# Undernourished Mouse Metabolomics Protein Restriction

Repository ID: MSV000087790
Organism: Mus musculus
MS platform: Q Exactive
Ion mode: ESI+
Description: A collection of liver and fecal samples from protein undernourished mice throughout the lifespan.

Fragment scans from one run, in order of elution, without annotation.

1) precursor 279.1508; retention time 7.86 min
57.068,4
67.052,2
81.067,3
92.047,2
95.082,3
121.025,3
149.019,100
173.046,4
201.040,22
219.050,33

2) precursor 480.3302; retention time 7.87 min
60.079,15
71.071,11
86.094,71
98.981,6
104.104,96
124.996,47
181.020,15
184.068,34
240.091,7
480.330,100

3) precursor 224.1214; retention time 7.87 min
56.941,22
79.052,23
93.067,68
97.966,25
113.960,92
121.061,22
141.954,41
159.964,51
165.050,38
224.121,100

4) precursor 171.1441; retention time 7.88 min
55.053,17
72.042,100
83.083,29
89.068,87
127.948,3
145.185,3
171.144,93

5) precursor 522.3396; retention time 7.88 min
60.079,14
71.071,5
86.094,50
95.083,5
104.104,100
124.996,28
165.086,5
184.068,96
504.331,5
522.340,42

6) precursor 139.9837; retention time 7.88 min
55.028,11
57.933,22
58.064,71
69.068,10
70.063,18
72.079,10
83.058,25
116.968,100
123.088,7
139.984,9

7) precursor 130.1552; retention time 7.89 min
57.068,8
74.021,3
74.094,12
77.996,15
86.003,3
87.001,73
88.109,45
96.006,4
113.960,15
130.155,100

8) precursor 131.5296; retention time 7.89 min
69.068,4
73.913,2
78.996,4
86.094,86
87.001,8
88.002,100
89.113,4
97.007,37
115.961,15
116.968,4

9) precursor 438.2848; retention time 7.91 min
67.052,8
69.068,7
84.078,23
98.981,7
155.006,7
266.276,100
284.285,57
364.249,11
420.274,35
438.284,75

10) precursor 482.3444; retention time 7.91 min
60.079,9
86.094,25
104.104,100
123.077,3
124.996,12
151.071,48
184.067,13
191.101,4
389.291,4
482.345,37

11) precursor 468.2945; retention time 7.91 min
57.068,21
62.058,26
71.083,18
81.067,10
85.099,8
98.981,7
296.285,11
327.279,100
407.243,7
450.281,9

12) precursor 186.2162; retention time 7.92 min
57.068,11
59.939,4
74.094,6
100.964,7
115.950,4
116.949,5
118.964,19
119.972,21
130.155,17
186.216,100

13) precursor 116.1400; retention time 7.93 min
57.068,1
60.043,1
70.063,2
72.079,2
74.094,46
81.067,1
98.093,10
116.140,100

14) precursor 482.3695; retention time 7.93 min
86.094,5
95.083,6
104.104,18
123.077,5
124.996,3
151.071,100
191.100,7
205.116,3
389.292,10
429.320,3

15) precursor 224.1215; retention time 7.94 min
72.935,24
79.052,23
93.067,71
97.966,25
113.960,100
121.061,23
141.954,59
159.964,67
165.049,39
224.121,95

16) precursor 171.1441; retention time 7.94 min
55.053,18
72.042,86
83.083,30
89.068,78
109.868,3
171.144,100

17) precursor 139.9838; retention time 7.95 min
55.028,6
57.933,23
58.064,77
69.068,9
70.063,9
83.058,27
93.936,5
99.011,5
116.968,100
139.985,5

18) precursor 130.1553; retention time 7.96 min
57.068,8
74.021,3
74.094,13
77.996,15
84.078,2
87.001,62
88.109,42
96.006,2
113.960,12
130.155,100

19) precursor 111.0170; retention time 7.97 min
70.063,55
72.922,5
87.001,8
88.001,100
93.042,8
97.006,60
102.054,5
106.011,5

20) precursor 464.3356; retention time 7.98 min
55.053,19
67.052,16
69.068,18
81.067,18
84.078,28
95.083,20
151.071,36
292.291,100
310.300,75
446.286,51

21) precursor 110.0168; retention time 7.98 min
72.935,3
77.996,23
87.001,100
88.002,2
96.006,6

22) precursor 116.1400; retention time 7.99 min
56.048,1
57.069,1
58.064,1
60.043,2
70.063,3
72.079,3
74.094,45
81.067,1
98.093,12
116.140,100

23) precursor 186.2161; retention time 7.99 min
57.068,8
74.094,6
100.964,6
115.950,5
116.948,8
117.956,5
118.964,18
119.971,18
130.155,15
186.216,100

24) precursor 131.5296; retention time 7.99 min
69.068,3
78.996,10
86.094,76
87.001,6
88.001,100
88.109,3
89.113,4
97.007,53
115.960,15
116.968,4

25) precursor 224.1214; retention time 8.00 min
72.935,23
79.052,24
93.067,73
97.966,25
113.960,100
121.061,24
141.954,57
159.964,66
165.049,38
224.121,99

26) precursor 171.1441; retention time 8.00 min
55.053,20
57.039,3
70.885,3
72.042,100
83.083,28
89.068,83
113.104,7
130.913,3
154.130,4
171.144,82

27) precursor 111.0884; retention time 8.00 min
68.048,1
69.043,1
70.063,20
83.058,2
88.001,13
88.999,1
93.042,2
94.062,1
97.007,6
111.088,100

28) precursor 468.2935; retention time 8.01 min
57.068,24
62.058,35
71.083,10
85.098,8
95.082,11
109.098,7
155.005,5
296.287,11
327.279,100
458.747,6

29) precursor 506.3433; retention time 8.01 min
60.079,24
71.071,8
86.094,88
104.104,98
124.996,58
181.020,14
184.068,33
240.093,10
298.341,7
506.344,100

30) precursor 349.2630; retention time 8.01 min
55.053,5
61.940,6
69.068,9
109.061,8
123.077,38
166.987,6
179.138,41
277.794,7
293.202,10
349.262,100

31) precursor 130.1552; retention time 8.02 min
57.068,8
74.021,3
74.094,12
77.996,15
84.078,3
87.001,65
88.109,42
96.006,3
113.960,13
130.155,100

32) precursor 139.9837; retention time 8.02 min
55.028,9
57.933,21
58.064,77
69.068,14
70.063,13
83.058,28
111.964,5
116.968,100
123.087,8
139.984,6

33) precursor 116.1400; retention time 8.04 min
57.068,1
60.043,1
70.063,2
72.078,2
74.094,47
81.067,2
98.093,12
116.140,100

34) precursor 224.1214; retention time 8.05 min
72.935,24
79.052,22
93.067,59
97.966,27
113.960,100
131.970,22
141.954,60
159.964,69
165.050,37
224.121,93

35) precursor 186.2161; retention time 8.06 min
57.068,8
74.094,5
100.964,6
116.948,11
117.956,4
118.964,20
119.972,18
130.155,25
163.960,4
186.216,100

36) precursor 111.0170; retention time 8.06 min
69.043,5
70.063,46
87.002,7
88.001,100
93.042,15
97.006,46

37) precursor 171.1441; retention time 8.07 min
55.053,20
55.991,3
72.042,100
83.083,34
89.068,97
171.144,93

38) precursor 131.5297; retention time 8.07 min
72.079,4
78.996,4
86.094,95
87.001,6
88.001,100
88.109,3
89.113,6
97.007,48
115.961,21
116.968,7

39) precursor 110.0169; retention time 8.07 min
77.996,24
87.001,100
96.006,6

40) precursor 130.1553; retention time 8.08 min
57.068,10
74.021,3
74.094,10
77.996,13
86.004,2
87.001,56
88.109,43
96.006,4
113.960,11
130.155,100

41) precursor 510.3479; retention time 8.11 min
57.068,53
71.083,32
81.067,17
85.099,17
95.083,31
149.092,19
165.086,14
239.229,20
313.264,100
331.273,21

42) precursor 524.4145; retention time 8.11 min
69.068,10
81.067,19
95.082,14
149.092,11
163.106,10
165.086,100
205.116,12
337.917,6
425.327,15
443.337,82

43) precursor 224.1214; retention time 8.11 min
56.941,23
72.935,22
93.067,61
97.966,27
113.960,94
121.061,23
141.954,58
159.964,82
165.050,37
224.121,100

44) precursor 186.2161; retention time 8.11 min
57.068,9
74.094,5
100.964,6
115.951,5
116.948,7
117.956,5
118.964,19
119.972,16
130.155,20
186.216,100

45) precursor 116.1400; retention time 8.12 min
58.064,1
60.043,1
70.063,4
71.083,2
72.078,2
74.094,46
81.067,2
98.093,13
116.140,100

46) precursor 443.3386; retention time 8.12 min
55.053,8
67.052,7
69.068,10
81.067,21
95.082,13
109.098,14
149.091,17
165.086,100
205.116,7
443.337,20

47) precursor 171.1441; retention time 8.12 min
55.053,20
72.042,100
83.083,32
89.068,87
171.144,95

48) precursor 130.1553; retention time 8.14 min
57.068,9
74.021,2
74.094,10
77.996,15
86.004,2
87.001,65
88.109,43
96.006,3
113.960,13
130.155,100

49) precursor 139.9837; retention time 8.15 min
55.028,12
57.933,22
58.064,100
64.906,5
69.068,13
70.063,17
83.058,29
97.072,7
98.081,8
116.968,69

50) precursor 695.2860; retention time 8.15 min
230.114,3
430.199,3
431.209,7
445.224,10
459.238,4
489.215,5
503.224,6
504.234,11
563.247,100
695.285,34

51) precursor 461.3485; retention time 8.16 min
67.052,8
81.067,17
95.083,13
109.098,13
137.092,8
149.091,10
165.086,100
177.085,10
205.116,9
443.339,17

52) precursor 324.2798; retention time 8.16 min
62.058,100
67.052,11
81.067,19
93.067,8
95.082,13
242.744,8
264.260,8
278.843,9
284.264,9
324.279,27

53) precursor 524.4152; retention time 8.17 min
81.067,18
86.094,18
95.082,13
109.098,13
149.092,11
165.086,100
184.067,43
387.278,14
425.326,13
443.338,51

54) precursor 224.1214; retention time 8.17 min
56.941,20
79.052,18
93.067,56
97.966,28
113.960,100
121.061,19
141.954,46
159.964,54
165.050,27
224.121,88

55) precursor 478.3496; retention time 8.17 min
121.061,7
136.084,11
137.092,12
164.078,26
165.086,100
166.089,8
205.116,6
442.329,8
460.338,14
478.351,29

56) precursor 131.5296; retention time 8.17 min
69.068,3
72.079,4
78.996,5
86.094,100
87.001,3
88.001,86
89.113,4
97.007,43
115.960,18
116.968,6

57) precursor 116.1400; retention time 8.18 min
56.048,1
57.068,1
60.043,1
70.063,3
72.079,2
74.094,45
81.067,2
98.093,17
116.140,100

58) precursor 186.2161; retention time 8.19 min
57.068,11
74.094,6
100.964,4
115.950,3
116.948,5
118.964,16
119.971,12
130.155,20
132.953,3
186.216,100

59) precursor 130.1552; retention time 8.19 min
57.068,10
74.021,2
74.094,12
77.996,16
86.004,3
87.001,57
88.109,44
96.006,3
113.960,9
130.155,100

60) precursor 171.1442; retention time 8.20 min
55.053,23
66.063,3
72.042,95
76.956,3
83.083,26
88.905,3
89.068,89
109.095,3
115.154,3
171.144,100
